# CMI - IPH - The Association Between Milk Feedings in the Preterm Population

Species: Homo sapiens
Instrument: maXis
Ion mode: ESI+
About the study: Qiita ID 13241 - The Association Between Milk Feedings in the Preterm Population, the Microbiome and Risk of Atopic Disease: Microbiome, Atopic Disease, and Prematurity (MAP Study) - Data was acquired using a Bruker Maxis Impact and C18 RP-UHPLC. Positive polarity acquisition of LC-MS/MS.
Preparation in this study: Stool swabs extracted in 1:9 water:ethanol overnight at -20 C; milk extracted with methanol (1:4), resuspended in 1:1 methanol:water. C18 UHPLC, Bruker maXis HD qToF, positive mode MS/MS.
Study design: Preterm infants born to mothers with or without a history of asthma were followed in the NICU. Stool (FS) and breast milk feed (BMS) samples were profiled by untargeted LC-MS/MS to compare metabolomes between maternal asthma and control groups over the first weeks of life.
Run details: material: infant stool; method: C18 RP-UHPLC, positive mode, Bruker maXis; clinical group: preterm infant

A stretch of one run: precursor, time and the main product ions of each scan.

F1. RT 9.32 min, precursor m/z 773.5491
mass,Rel. Int. (%)
773.5492,100
199.1717,3
227.2041,2
228.2066,2
200.1751,1
184.0753,1
123.0422,1
770.5918,1

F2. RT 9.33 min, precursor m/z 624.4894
mass,Rel. Int. (%)
622.0369,100
624.4895,17
540.0125,12
558.0241,4
477.9950,4
455.9924,2
476.0008,2
393.9748,2

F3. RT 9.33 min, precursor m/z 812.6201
mass,Rel. Int. (%)
255.2347,100
171.1401,85
199.1711,41
227.2041,39
184.0753,24
256.2388,18
339.3289,17
812.6254,14
172.1439,11
340.3330,7
228.2059,6
123.0436,6
200.1751,5
181.0861,4
237.1117,4
137.0604,4
197.0813,3
133.0891,3
810.5921,3
809.5817,3
209.0811,3
255.1237,3
253.1404,2
195.1021,2
253.1074,2
223.0969,2
109.1014,2
193.0856,2

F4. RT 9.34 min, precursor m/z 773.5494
mass,Rel. Int. (%)
773.5487,100
227.2026,2
199.1714,2
228.2067,2
200.1747,1
339.3312,1
171.1401,1
255.2355,1
256.2391,1

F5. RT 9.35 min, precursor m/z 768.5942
mass,Rel. Int. (%)
255.2353,100
171.1398,94
227.2030,88
199.1712,73
256.2382,21
768.5920,19
339.3306,17
228.2056,14
200.1753,11
172.1431,9
765.5542,4
123.0430,3
340.3332,3
133.0888,3
197.0813,2
137.0602,2
223.0969,2

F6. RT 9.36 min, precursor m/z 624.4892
mass,Rel. Int. (%)
622.0363,100
540.0129,10
477.9957,4
624.4886,4
558.0234,3
393.9754,2
475.9990,2
455.9928,2

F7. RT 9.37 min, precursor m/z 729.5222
mass,Rel. Int. (%)
729.5219,100
184.0761,2
339.3305,2
199.1714,1
227.2035,1
228.2061,1
200.1755,1
123.0433,1

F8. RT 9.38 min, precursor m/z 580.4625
mass,Rel. Int. (%)
580.4631,100
123.0424,3
181.0836,2
237.1108,2
209.0780,2
95.0857,2
221.1158,2
109.1032,1
177.0916,1
264.2745,1
137.0638,1
121.0652,1
179.1094,1
237.1489,1
351.1805,1
211.0974,1
265.1442,1
123.0811,1
281.1430,1
283.1160,1
165.0517,1
151.1503,1
349.1650,1
267.1239,1
251.0922,1
207.0993,1
251.1266,1
193.0858,1
263.1299,1
123.1171,1
97.0681,1
307.1524,1
193.1250,1
253.1420,1
558.0423,1
299.1461,1

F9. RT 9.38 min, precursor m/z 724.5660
mass,Rel. Int. (%)
227.2031,100
199.1715,99
255.2349,23
171.1402,22
228.2065,17
200.1748,13
724.5643,11
339.3303,10
256.2381,5
340.3336,3
172.1424,2

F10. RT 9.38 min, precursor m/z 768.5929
mass,Rel. Int. (%)
255.2350,100
171.1405,82
227.2031,81
199.1714,64
339.3298,41
765.5544,19
766.5605,18
256.2401,16
768.5978,13
123.0434,12
228.2043,11
200.1752,11
209.0819,8
137.0596,8
197.0811,8
195.1021,7
172.1428,6
255.1268,6
123.0812,6
340.3319,6
184.0730,6
267.1249,5
235.1346,5
369.1958,5
163.0742,4
411.2040,4
223.0965,4
229.2117,4
181.0849,4
253.1085,4
385.1876,4
143.1091,4
323.1498,4
367.1816,4
753.5825,4
237.1129,3

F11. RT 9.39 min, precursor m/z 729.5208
mass,Rel. Int. (%)
729.5214,100
184.0747,2
339.3287,2
171.1397,1
227.2029,1
228.2054,1
340.3346,1
199.1710,1
255.2337,1
256.2383,1
200.1752,1

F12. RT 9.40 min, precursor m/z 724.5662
mass,Rel. Int. (%)
255.2346,100
171.1400,90
227.2028,64
199.1715,51
256.2382,17
339.3292,15
724.5639,11
172.1437,11
228.2059,8
200.1761,8
340.3357,4
123.0431,4
197.0806,3
209.0802,3
181.0830,2
137.0595,2
133.0862,2
255.1228,2
721.5367,2

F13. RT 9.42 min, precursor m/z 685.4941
mass,Rel. Int. (%)
685.4943,100
339.3298,2
199.1710,1
227.2038,1
228.2061,1
200.1749,1
682.5348,1

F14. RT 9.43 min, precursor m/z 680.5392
mass,Rel. Int. (%)
227.2031,100
199.1711,92
255.2347,45
171.1395,40
200.1749,15
228.2072,15
256.2386,9
680.5385,8
339.3279,8
137.0585,5
365.1404,5
123.0421,5
209.0814,4
337.1093,3
172.1435,3
181.0857,2
95.0876,2
340.3344,2
123.0808,2

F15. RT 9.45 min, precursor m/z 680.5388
mass,Rel. Int. (%)
255.2348,100
171.1396,77
227.2026,50
199.1712,45
256.2392,14
228.2076,8
123.0432,8
200.1746,8
680.5326,7
172.1432,7
137.0579,6
339.3304,5
209.0799,4
181.0861,4
365.1411,4
197.0811,4
123.0813,4
237.1126,3
211.0955,3
337.1098,3
271.1201,3
255.1224,3
193.0873,2
251.1230,2
295.1532,2
179.1092,2
98.9859,2
329.1612,2
223.0943,2

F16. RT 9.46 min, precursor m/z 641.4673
mass,Rel. Int. (%)
641.4678,100
123.0433,2
638.5032,2
339.3290,1
267.1250,1
639.5065,1
255.1209,1
179.0709,1
195.1023,1
193.0865,1
237.1143,1
209.0788,1
137.0590,1
197.0811,1
323.1522,1
223.0944,1
121.0649,1
181.0867,1
295.1549,1
325.1606,1
97.0656,1
329.1627,1
111.0801,1
253.1056,1
264.2717,1
341.1597,1
293.1763,1
337.1656,1
179.1055,1
211.0966,1
639.3431,1

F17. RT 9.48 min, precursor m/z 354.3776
mass,Rel. Int. (%)
354.3775,100
284.2979,44
285.3010,8
102.0933,2
88.0775,2
85.1013,1
209.0837,1
109.1021,1
116.1083,1
158.1554,1
223.0971,1
172.1721,1
286.3093,1
123.0803,1
186.1882,1

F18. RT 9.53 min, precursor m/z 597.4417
mass,Rel. Int. (%)
597.4412,100
264.2716,41
594.4762,12
236.2408,11
265.2757,9
282.2807,5
252.2723,4
123.0429,4
595.4800,3
173.1575,2
237.2421,2
224.2379,2
137.0591,2
254.2544,2
181.0858,2
195.0974,2
295.1538,2
193.0844,1
283.2841,1
311.1483,1
266.2803,1
115.1136,1
165.0538,1
253.2750,1
179.0700,1
223.0958,1
237.1113,1
121.0638,1
341.1610,1
576.5747,1
197.0817,1
179.1072,1
279.1222,1
209.0799,1
255.1255,1
577.5784,1

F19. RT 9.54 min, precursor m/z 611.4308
mass,Rel. Int. (%)
611.4302,100
123.0432,12
181.0854,9
237.1134,8
137.0580,5
123.0799,4
295.1539,4
181.0473,4
197.0791,4
173.1560,4
267.1217,3
255.1200,3
115.1116,3
341.1556,3
279.1251,3
329.1610,3
193.0824,3
195.1004,3
138.0667,3
325.1662,3
223.0939,3
221.1187,3
196.1061,3
191.0667,3
209.0792,3
265.1065,3
313.1624,2
609.4439,2
165.0566,2
277.1470,2
209.1153,2
251.1247,2
253.1369,2
297.1719,2
335.1848,2
269.1390,2

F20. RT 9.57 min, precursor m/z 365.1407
mass,Rel. Int. (%)
284.2998,100
365.1415,63
285.3022,26
123.0414,17
237.1118,16
193.0880,13
165.0935,10
363.2675,9
243.1061,8
123.0804,8
307.1605,8
199.9684,8
137.0596,7
107.0868,7
179.0687,7
164.0834,7
109.1034,6
251.0885,6
183.0671,6
223.0958,6
181.0877,6
363.1753,6
123.1173,5
163.0756,5

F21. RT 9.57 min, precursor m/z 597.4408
mass,Rel. Int. (%)
264.2713,100
597.4399,73
236.2401,34
265.2755,25
282.2827,22
594.4751,13
252.2714,13
123.0427,11
237.2425,9
595.4809,8
181.0838,7
209.0804,6
223.0960,6
254.2521,5
253.1072,5
576.5761,5
193.0833,5
323.1501,4
283.2823,4
163.0760,4
295.1581,4
237.1127,4
179.0690,3
595.3107,3
173.1553,3
224.2407,3
325.1728,3
267.1225,3
164.0812,3
311.1508,3
177.0875,3
195.1026,3
309.1699,3
113.0621,3
115.1140,3
137.0587,3

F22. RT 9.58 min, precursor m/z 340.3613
mass,Rel. Int. (%)
338.3460,100
340.3587,17
105.0345,10
163.0776,9
284.2997,8
209.0801,8
107.0861,7
123.0816,5
109.1014,5
137.0970,4
183.0643,4
123.0431,4
111.0437,4
121.0636,4
111.0807,3
97.0669,3
106.0673,3
139.1131,3
249.1126,3
135.1198,2
60.0472,2
83.0874,2
121.1019,2

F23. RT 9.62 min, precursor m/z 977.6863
mass,Rel. Int. (%)
977.6862,100
227.2027,17
228.2067,7
973.7316,2
974.7337,1
229.2089,1
123.0441,1

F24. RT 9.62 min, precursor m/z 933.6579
mass,Rel. Int. (%)
933.6587,100
227.2029,15
228.2063,7
930.7086,1
229.2085,1
929.7048,1

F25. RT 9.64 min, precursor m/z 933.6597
mass,Rel. Int. (%)
933.6598,100
227.2030,14
228.2063,7
930.7117,1
929.7074,1
229.2089,1

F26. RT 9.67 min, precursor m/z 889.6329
mass,Rel. Int. (%)
889.6332,100
227.2030,12
228.2063,6
229.2087,1
886.6885,1
885.6821,1

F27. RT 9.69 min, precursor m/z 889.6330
mass,Rel. Int. (%)
889.6326,100
227.2030,11
228.2063,6
229.2087,1
886.6840,1
885.6770,1

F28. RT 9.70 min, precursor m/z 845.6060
mass,Rel. Int. (%)
845.6055,100
227.2029,9
228.2062,5
229.2089,1
842.6539,1

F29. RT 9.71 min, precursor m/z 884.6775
mass,Rel. Int. (%)
227.2029,100
228.2062,13
884.6757,9
199.1706,4
255.2344,4

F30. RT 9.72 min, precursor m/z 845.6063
mass,Rel. Int. (%)
845.6059,100
227.2027,8
228.2063,5
229.2093,1
842.6579,1

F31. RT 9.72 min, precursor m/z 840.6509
mass,Rel. Int. (%)
227.2029,100
228.2059,15
840.6508,8

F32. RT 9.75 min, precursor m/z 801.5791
mass,Rel. Int. (%)
801.5789,100
227.2027,6
228.2063,4
229.2096,1

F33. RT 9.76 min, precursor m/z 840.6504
mass,Rel. Int. (%)
227.2026,100
228.2062,15
840.6507,7
255.2342,5
199.1710,5
283.2665,4
171.1396,3

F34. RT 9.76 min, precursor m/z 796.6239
mass,Rel. Int. (%)
227.2029,100
228.2063,16
796.6233,7

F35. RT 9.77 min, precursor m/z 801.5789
mass,Rel. Int. (%)
801.5793,100
227.2031,6
228.2064,4
229.2087,1

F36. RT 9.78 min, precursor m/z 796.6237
mass,Rel. Int. (%)
227.2028,100
228.2063,15
796.6224,6
199.1713,2
255.2344,2

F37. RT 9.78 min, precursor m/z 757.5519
mass,Rel. Int. (%)
757.5518,100
227.2029,3
228.2057,2
229.2086,1

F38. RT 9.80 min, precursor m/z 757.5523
mass,Rel. Int. (%)
757.5523,100
227.2027,3
228.2064,2
229.2079,1

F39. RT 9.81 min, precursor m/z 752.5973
mass,Rel. Int. (%)
227.2027,100
228.2061,16
752.5963,5

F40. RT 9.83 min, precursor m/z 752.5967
mass,Rel. Int. (%)
227.2029,100
228.2062,15
752.5958,4
199.1709,3
255.2350,3
